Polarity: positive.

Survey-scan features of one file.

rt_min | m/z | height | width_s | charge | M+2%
16.19 | 651.662 | 3.1e1 | 6 | - | -
16.19 | 611.198 | 3.0e1 | 9 | - | -
16.20 | 539.536 | 8.1e1 | 9 | - | -
16.20 | 553.560 | 6.7e1 | 8 | - | -
16.20 | 660.505 | 6.6e1 | 9 | - | -
16.20 | 700.572 | 6.3e1 | 10 | - | -
16.20 | 647.623 | 4.5e1 | 4 | - | -
16.20 | 581.460 | 3.9e1 | 6 | - | -
16.21 | 517.434 | 9.8e1 | 11 | - | -
16.21 | 493.448 | 9.2e1 | 27 | - | -
16.21 | 525.515 | 8.9e1 | 6 | - | -
16.21 | 544.474 | 8.3e1 | 5 | - | -
16.21 | 526.536 | 8.0e1 | 8 | - | -
16.21 | 515.428 | 7.6e1 | 8 | - | -
16.21 | 377.297 | 7.0e1 | 3 | - | -
16.21 | 354.287 | 5.6e1 | 2 | - | -
16.21 | 705.524 | 3.8e1 | 5 | - | -
16.21 | 420.352 | 3.7e1 | 5 | - | -
16.21 | 384.366 | 3.4e1 | 3 | - | -
16.22 | 571.479 | 1.2e2 | 12 | - | -
16.22 | 455.389 | 9.3e1 | 3 | - | -
16.22 | 629.545 | 7.4e1 | 5 | - | -
16.22 | 567.567 | 7.3e1 | 7 | - | -
16.22 | 605.582 | 6.8e1 | 7 | - | -
16.22 | 547.410 | 6.6e1 | 6 | - | -
16.22 | 676.670 | 6.3e1 | 9 | - | -
16.22 | 392.322 | 4.7e1 | 4 | - | -
16.22 | 499.513 | 3.6e1 | 4 | - | -
16.23 | 549.506 | 1.1e2 | 7 | - | -
16.23 | 477.412 | 1.0e2 | 10 | - | -
16.23 | 582.593 | 8.8e1 | 5 | - | -
16.23 | 476.423 | 6.6e1 | 11 | - | -
16.23 | 516.442 | 6.2e1 | 9 | - | -
16.23 | 291.254 | 5.6e1 | 14 | - | -
16.23 | 555.573 | 4.9e1 | 4 | - | -
16.23 | 597.617 | 4.7e1 | 11 | - | -
16.24 | 487.380 | 1.1e2 | 27 | - | -
16.24 | 582.601 | 8.8e1 | 7 | - | -
16.24 | 437.383 | 8.7e1 | 8 | - | -
16.24 | 505.450 | 7.7e1 | 3 | - | -
16.24 | 501.412 | 7.5e1 | 10 | - | -
16.24 | 490.432 | 7.1e1 | 8 | - | -
16.24 | 102.086 | 5.7e1 | 6 | - | -
16.24 | 682.623 | 5.6e1 | 4 | - | -
16.24 | 790.595 | 5.1e1 | 16 | - | -
16.24 | 543.446 | 8.9e1 | 4 | - | -
16.24 | 541.447 | 7.5e1 | 3 | - | -
16.24 | 553.548 | 6.5e1 | 4 | - | -
16.24 | 502.420 | 6.2e1 | 5 | - | -
16.24 | 365.287 | 5.2e1 | 3 | - | -
16.24 | 514.421 | 5.1e1 | 8 | - | -
16.24 | 341.279 | 3.5e1 | 9 | - | -
16.24 | 711.606 | 3.4e1 | 4 | - | -
16.24 | 375.276 | 3.1e1 | 10 | - | -
16.25 | 380.328 | 9.3e1 | 13 | - | -
16.25 | 630.591 | 9.2e1 | 10 | - | -
16.25 | 598.522 | 8.5e1 | 4 | - | -
16.25 | 559.487 | 8.3e1 | 4 | - | -
16.25 | 567.578 | 6.9e1 | 3 | - | -
16.25 | 533.389 | 6.5e1 | 6 | - | -
16.26 | 452.410 | 1.1e2 | 46 | - | -
16.26 | 554.567 | 1.1e2 | 9 | - | -
16.26 | 616.580 | 9.9e1 | 18 | - | -
16.26 | 636.639 | 9.7e1 | 8 | - | -
16.26 | 495.464 | 8.3e1 | 14 | - | -
16.26 | 544.479 | 8.3e1 | 7 | - | -
16.26 | 439.397 | 7.2e1 | 6 | - | -
16.26 | 630.601 | 7.1e1 | 9 | - | -
16.26 | 575.528 | 6.9e1 | 4 | - | -
16.26 | 635.632 | 5.9e1 | 5 | - | -
16.26 | 609.612 | 5.5e1 | 5 | - | -
16.26 | 140.998 | 4.9e1 | 17 | - | -
16.26 | 675.524 | 3.7e1 | 3 | - | -
16.26 | 243.892 | 3.6e1 | 4 | - | -
16.27 | 568.577 | 1.0e2 | 5 | - | -
16.27 | 513.417 | 9.7e1 | 6 | - | -
16.27 | 422.374 | 9.3e1 | 53 | - | -
16.27 | 622.622 | 9.3e1 | 6 | - | -
16.27 | 659.541 | 8.8e1 | 8 | - | -
16.27 | 646.626 | 8.2e1 | 12 | - | -
16.27 | 561.515 | 8.0e1 | 3 | - | -
16.27 | 591.573 | 6.7e1 | 4 | - | -
16.27 | 476.413 | 6.4e1 | 9 | - | -
16.27 | 671.580 | 6.0e1 | 6 | - | -
16.27 | 103.959 | 5.6e1 | 104 | - | -
16.27 | 597.502 | 5.3e1 | 5 | - | -
16.27 | 688.677 | 4.9e1 | 7 | - | -
16.27 | 420.359 | 4.7e1 | 7 | - | -
16.27 | 434.368 | 4.7e1 | 4 | - | -
16.28 | 465.412 | 1.1e2 | 9 | - | -
16.28 | 616.483 | 8.1e1 | 6 | - | -
16.28 | 475.403 | 7.6e1 | 11 | - | -
16.28 | 273.170 | 7.3e1 | 5 | - | -
16.28 | 486.397 | 7.0e1 | 5 | - | -
16.28 | 666.691 | 4.4e1 | 15 | - | -
16.28 | 102.092 | 4.2e1 | 8 | - | -
16.28 | 706.715 | 3.0e1 | 2 | - | -
16.29 | 494.467 | 1.1e2 | 15 | - | -
16.29 | 335.279 | 1.1e2 | 13 | - | -
16.29 | 612.532 | 1.0e2 | 3 | - | -
16.29 | 646.615 | 9.1e1 | 4 | - | -
16.29 | 509.484 | 8.4e1 | 13 | - | -
16.29 | 443.340 | 8.1e1 | 24 | - | -
16.29 | 616.590 | 7.7e1 | 9 | - | -
16.29 | 419.329 | 5.9e1 | 9 | - | -
16.29 | 433.350 | 5.8e1 | 6 | - | -
16.29 | 458.373 | 4.2e1 | 5 | - | -
16.29 | 542.573 | 3.9e1 | 17 | - | -
16.29 | 644.228 | 3.7e1 | 4 | - | -
16.29 | 679.688 | 3.1e1 | 3 | - | -
16.29 | 182.192 | 2.9e1 | 5 | - | -
16.30 | 632.610 | 1.1e2 | 33 | - | -
16.30 | 366.323 | 1.0e2 | 30 | - | -
16.30 | 532.486 | 9.2e1 | 13 | - | -
16.30 | 558.490 | 8.3e1 | 15 | - | -
16.30 | 377.304 | 8.1e1 | 10 | - | -
16.30 | 449.385 | 7.8e1 | 5 | - | -
16.30 | 642.220 | 7.3e1 | 4 | 1 | -
16.30 | 313.237 | 6.4e1 | 11 | - | -
16.30 | 186.982 | 5.8e1 | 9 | - | -
16.30 | 382.341 | 5.1e1 | 9 | - | -
16.30 | 490.348 | 3.1e1 | 5 | - | -
16.30 | 584.495 | 1.1e2 | 11 | 1 | -
16.30 | 507.467 | 1.0e2 | 17 | - | -
16.30 | 527.439 | 9.8e1 | 8 | - | -
16.30 | 408.363 | 8.6e1 | 37 | - | -
16.30 | 141.962 | 8.5e1 | 17 | - | -
16.30 | 530.447 | 8.1e1 | 4 | - | -
16.30 | 391.300 | 8.0e1 | 5 | - | -
16.30 | 503.432 | 7.4e1 | 5 | - | -
16.30 | 657.560 | 7.4e1 | 6 | - | -
16.30 | 589.546 | 6.9e1 | 3 | - | -
16.30 | 448.380 | 6.7e1 | 5 | - | -
16.30 | 371.107 | 6.0e1 | 4 | - | -
16.30 | 660.638 | 6.0e1 | 5 | - | -
16.30 | 407.338 | 5.2e1 | 13 | - | -
16.30 | 633.164 | 4.5e1 | 3 | - | -
16.30 | 322.298 | 4.3e1 | 25 | - | -
16.30 | 497.397 | 4.2e1 | 4 | - | -
16.30 | 223.990 | 3.6e1 | 13 | - | -
16.30 | 611.179 | 3.4e1 | 3 | - | -
16.31 | 574.531 | 1.1e2 | 20 | - | -
16.31 | 554.562 | 1.0e2 | 7 | - | -
16.31 | 423.356 | 9.8e1 | 5 | - | -
16.31 | 511.492 | 7.8e1 | 7 | - | -
16.31 | 541.458 | 7.7e1 | 4 | - | -
16.31 | 498.500 | 6.7e1 | 4 | - | -
16.31 | 668.606 | 5.1e1 | 8 | - | -
16.31 | 751.526 | 4.9e1 | 7 | - | -
16.31 | 291.253 | 4.8e1 | 3 | - | -
16.31 | 772.618 | 3.0e1 | 5 | - | -
16.32 | 546.495 | 1.0e2 | 24 | - | -
16.32 | 664.673 | 5.8e1 | 9 | - | -
16.32 | 581.590 | 5.6e1 | 8 | - | -
16.32 | 730.582 | 4.7e1 | 3 | - | -
16.32 | 610.196 | 4.4e1 | 24 | - | -
16.32 | 353.288 | 4.3e1 | 5 | - | -
16.33 | 563.523 | 1.0e2 | 2 | - | -
16.33 | 543.454 | 9.4e1 | 5 | - | -
16.33 | 439.388 | 8.6e1 | 7 | - | -
16.33 | 591.564 | 8.1e1 | 5 | - | -
16.33 | 719.437 | 5.5e1 | 3 | - | -
16.33 | 690.698 | 5.0e1 | 4 | - | -
16.33 | 352.305 | 4.8e1 | 3 | - | -
16.33 | 472.375 | 4.0e1 | 4 | - | -
16.33 | 444.339 | 3.8e1 | 4 | - | -
16.33 | 432.360 | 3.6e1 | 4 | - | -
16.33 | 1008.750 | 3.2e1 | 3 | - | -
16.33 | 494.820 | 3.2e1 | 12 | - | -
16.33 | 1013.717 | 3.1e1 | 6 | - | -
16.34 | 517.436 | 9.3e1 | 4 | - | -
16.34 | 547.500 | 9.2e1 | 17 | - | -
16.34 | 437.386 | 8.2e1 | 9 | - | -
16.34 | 636.645 | 8.0e1 | 5 | - | -
16.34 | 451.393 | 7.8e1 | 4 | - | -
16.34 | 273.167 | 7.0e1 | 3 | - | -
16.34 | 497.487 | 5.3e1 | 3 | - | -
16.34 | 638.556 | 4.8e1 | 3 | - | -
16.34 | 407.346 | 4.8e1 | 15 | - | -
16.34 | 381.328 | 4.7e1 | 4 | - | -
16.34 | 745.580 | 3.8e1 | 4 | - | -
16.34 | 692.716 | 3.4e1 | 6 | - | -
16.35 | 335.284 | 1.2e2 | 7 | - | -
16.35 | 612.524 | 9.1e1 | 8 | - | -
16.35 | 596.607 | 8.6e1 | 9 | - | -
16.35 | 559.495 | 7.6e1 | 4 | - | -
16.35 | 394.345 | 7.5e1 | 17 | - | -
16.35 | 434.376 | 6.5e1 | 8 | - | -
16.35 | 567.470 | 6.0e1 | 5 | - | -
16.35 | 195.127 | 3.5e1 | 2 | - | -
16.35 | 405.321 | 3.4e1 | 4 | - | -
16.35 | 702.550 | 1.2e2 | 23 | - | -
16.35 | 588.548 | 1.1e2 | 12 | - | -
16.35 | 568.580 | 1.1e2 | 18 | - | -
16.35 | 615.516 | 1.0e2 | 8 | - | -
16.35 | 555.467 | 7.2e1 | 4 | - | -
16.35 | 504.453 | 6.8e1 | 5 | - | -
16.35 | 460.379 | 6.0e1 | 16 | - | -
16.35 | 393.325 | 5.6e1 | 2 | - | -
16.35 | 978.742 | 4.4e1 | 5 | - | -
